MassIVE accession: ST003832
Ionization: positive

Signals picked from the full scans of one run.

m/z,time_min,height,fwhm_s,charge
164.128,10.42,4.4e4,39,-
235.092,10.45,1.2e5,24,-
278.086,10.45,9.2e4,39,-
401.060,10.45,6.8e4,9,-
492.008,10.45,5.0e4,17,-
233.042,10.45,4.9e4,15,-
292.113,10.45,4.8e4,22,-
248.048,10.45,4.3e4,11,-
255.008,10.47,1.7e5,23,-
260.076,10.47,8.4e4,20,-
187.071,10.47,8.3e4,17,-
287.001,10.47,8.1e4,14,-
137.046,10.50,1.3e5,15,-
237.196,10.50,4.5e4,63,-
349.054,10.52,3.1e5,15,1
442.099,10.52,1.7e5,51,1
164.008,10.52,1.0e5,15,-
371.035,10.52,8.8e4,12,-
220.004,10.52,6.0e4,12,-
204.134,10.52,4.5e4,21,-
142.027,10.55,3.7e5,20,-
346.047,10.55,5.4e4,24,-
465.065,10.55,4.1e4,44,-
146.165,10.57,3.0e5,18,-
232.140,10.57,1.4e5,17,-
367.093,10.57,1.3e5,42,-
129.139,10.57,7.1e4,15,-
262.103,10.60,2.0e5,32,-
478.112,10.60,8.8e4,24,-
204.050,10.60,6.3e4,18,-
314.074,10.60,5.5e4,21,-
209.003,10.60,5.4e4,11,-
148.067,10.60,4.7e4,29,-
252.993,10.60,4.6e4,15,-
221.077,10.62,3.1e5,17,-
245.113,10.62,2.3e5,14,-
219.134,10.62,5.4e4,8,-
89.107,10.62,4.5e4,36,-
263.109,10.65,8.0e4,12,-
366.143,10.65,5.7e4,27,-
199.108,10.65,5.0e4,14,-
333.066,10.65,4.3e4,9,-
290.145,10.67,1.6e5,11,-
70.065,10.67,1.1e5,12,-
319.160,10.67,9.1e4,12,-
314.107,10.67,8.7e4,14,-
264.121,10.67,5.7e4,12,-
246.985,10.67,4.6e4,21,-
223.075,10.70,4.4e5,12,-
234.077,10.70,2.6e5,24,-
311.095,10.70,1.6e5,50,-
906.006,10.70,1.2e5,9,-
308.109,10.70,1.0e5,44,-
250.051,10.70,6.4e4,36,-
203.066,10.70,6.1e4,15,-
157.080,10.70,5.8e4,32,-
409.111,10.70,5.8e4,26,-
164.085,10.70,5.7e4,38,-
160.060,10.70,5.5e4,64,-
305.109,10.70,5.5e4,14,-
261.120,10.70,5.3e4,23,-
301.053,10.70,5.1e4,24,-
317.047,10.70,5.0e4,14,-
484.096,10.70,4.9e4,14,-
616.164,10.70,4.6e4,20,-
246.001,10.70,4.2e4,23,-
232.043,10.72,3.5e5,20,1
248.087,10.72,2.5e5,12,-
243.026,10.72,2.0e5,14,-
357.055,10.72,1.9e5,14,-
283.018,10.72,1.6e5,14,-
230.027,10.72,1.5e5,20,-
281.029,10.72,1.5e5,12,-
387.070,10.72,1.3e5,12,-
391.101,10.72,1.2e5,11,-
338.076,10.72,1.1e5,12,-
184.008,10.72,1.0e5,30,-
214.032,10.72,1.0e5,21,-
382.114,10.72,7.2e4,12,-
260.053,10.72,6.2e4,11,-
386.095,10.75,2.1e5,12,-
285.093,10.75,9.8e4,15,-
244.066,10.75,8.9e4,18,-
301.016,10.75,7.3e4,14,-
386.992,10.75,4.6e4,14,-
270.148,10.77,4.6e5,29,1
260.197,10.77,3.0e5,17,1
262.139,10.77,8.4e4,15,-
386.145,10.77,8.3e4,12,-
129.077,10.77,6.0e4,120,-
247.042,10.80,2.4e5,15,-
198.097,10.80,9.8e4,15,-
246.060,10.80,6.2e4,15,-
304.161,10.80,5.6e4,29,-
212.105,10.80,4.2e4,29,-
355.027,10.82,9.6e4,17,-
322.069,10.82,8.6e4,11,-
398.993,10.82,6.9e4,14,-
500.023,10.82,5.3e4,17,-
339.095,10.82,5.1e4,12,-
347.058,10.85,1.6e5,24,-
906.189,10.85,1.1e5,9,-
142.948,10.85,8.4e4,17,-
824.095,10.85,8.1e4,31,-
712.220,10.85,6.4e4,15,-
462.066,10.85,5.4e4,15,-
365.010,10.85,4.8e4,15,-
212.084,10.85,4.2e4,18,-
447.067,10.87,2.7e5,12,1
313.029,10.87,1.5e5,12,-
324.058,10.87,1.3e5,20,-
389.130,10.87,1.3e5,17,-
418.058,10.87,1.2e5,11,1
194.118,10.87,1.1e5,475,-
163.071,10.87,8.2e4,57,-
478.062,10.87,7.3e4,11,-
206.066,10.87,6.8e4,87,-
345.042,10.87,5.9e4,12,-
712.077,10.87,4.7e4,15,-
171.005,10.87,4.2e4,9,-
149.056,10.90,1.5e5,35,-
232.093,10.90,1.2e5,213,-
88.112,10.90,1.2e5,91,-
489.085,10.90,1.1e5,31,-
413.103,10.90,8.0e4,24,-
617.822,10.92,3.3e5,24,-
710.034,10.95,1.3e5,11,1
725.925,10.95,1.1e5,12,1
175.181,10.95,6.4e4,38,-
747.906,10.95,4.7e4,11,-
987.912,10.95,4.6e4,23,-
649.930,10.95,4.5e4,6,-
996.508,10.95,4.4e4,24,-
617.947,10.98,4.1e5,31,-
618.198,10.98,3.7e5,28,-
906.371,10.98,7.0e4,18,-
152.047,10.98,4.5e4,48,-
706.002,10.98,4.1e4,8,-
618.072,11.00,4.3e5,30,-
706.224,11.00,3.5e5,34,-
706.368,11.00,2.7e5,27,-
164.067,11.00,2.1e5,72,-
617.696,11.00,1.8e5,21,-
705.795,11.00,1.3e5,24,-
618.448,11.00,1.3e5,34,-
706.654,11.00,1.0e5,33,-
370.134,11.00,5.8e4,12,-
627.948,11.03,3.3e5,21,1
618.323,11.03,2.2e5,23,-
830.340,11.03,2.0e5,30,-
906.099,11.03,2.0e5,18,-
823.427,11.03,1.2e5,33,3
567.969,11.03,1.2e5,18,-
90.091,11.03,7.5e4,175,-
988.112,11.03,7.2e4,27,-
139.018,11.03,6.2e4,25,-
996.308,11.03,4.7e4,20,-
170.118,11.03,4.0e4,73,-
830.590,11.05,3.7e5,28,-
383.115,11.05,2.0e5,15,-
546.999,11.05,1.8e5,16,1
380.111,11.05,1.6e5,12,-
589.009,11.05,1.6e5,16,1
261.071,11.05,1.2e5,13,-
382.097,11.05,9.1e4,13,-
768.082,11.05,8.2e4,10,-
551.954,11.05,7.4e4,19,-
291.047,11.05,6.4e4,20,-
81.998,11.05,5.7e4,9,-
988.714,11.05,4.9e4,18,-
906.463,11.05,4.8e4,15,-
274.055,11.05,4.4e4,18,-
342.102,11.07,3.1e5,15,1
830.507,11.07,3.0e5,24,-
191.066,11.07,2.5e5,22,-
766.774,11.07,2.5e5,9,-
463.113,11.07,1.1e5,19,-
205.082,11.07,1.0e5,16,-
601.952,11.07,8.4e4,16,-
173.056,11.07,7.2e4,16,-
618.573,11.07,6.8e4,26,-
294.082,11.07,6.8e4,19,-
305.050,11.07,5.5e4,16,-
200.055,11.07,5.0e4,13,-
97.991,11.07,4.6e4,10,-
143.082,11.07,4.2e4,66,-
410.025,11.07,4.0e4,12,-
174.040,11.10,2.0e5,18,-
823.928,11.10,8.4e4,39,-
905.643,11.10,7.9e4,18,-
144.029,11.10,7.5e4,25,-
545.960,11.10,7.1e4,33,-
907.370,11.10,6.2e4,12,-
410.122,11.10,6.0e4,18,-
560.924,11.10,5.8e4,18,-
76.021,11.10,5.6e4,12,-
349.087,11.10,5.3e4,13,-
259.044,11.10,4.8e4,10,-
346.124,11.10,4.7e4,16,-
249.060,11.10,4.5e4,10,-
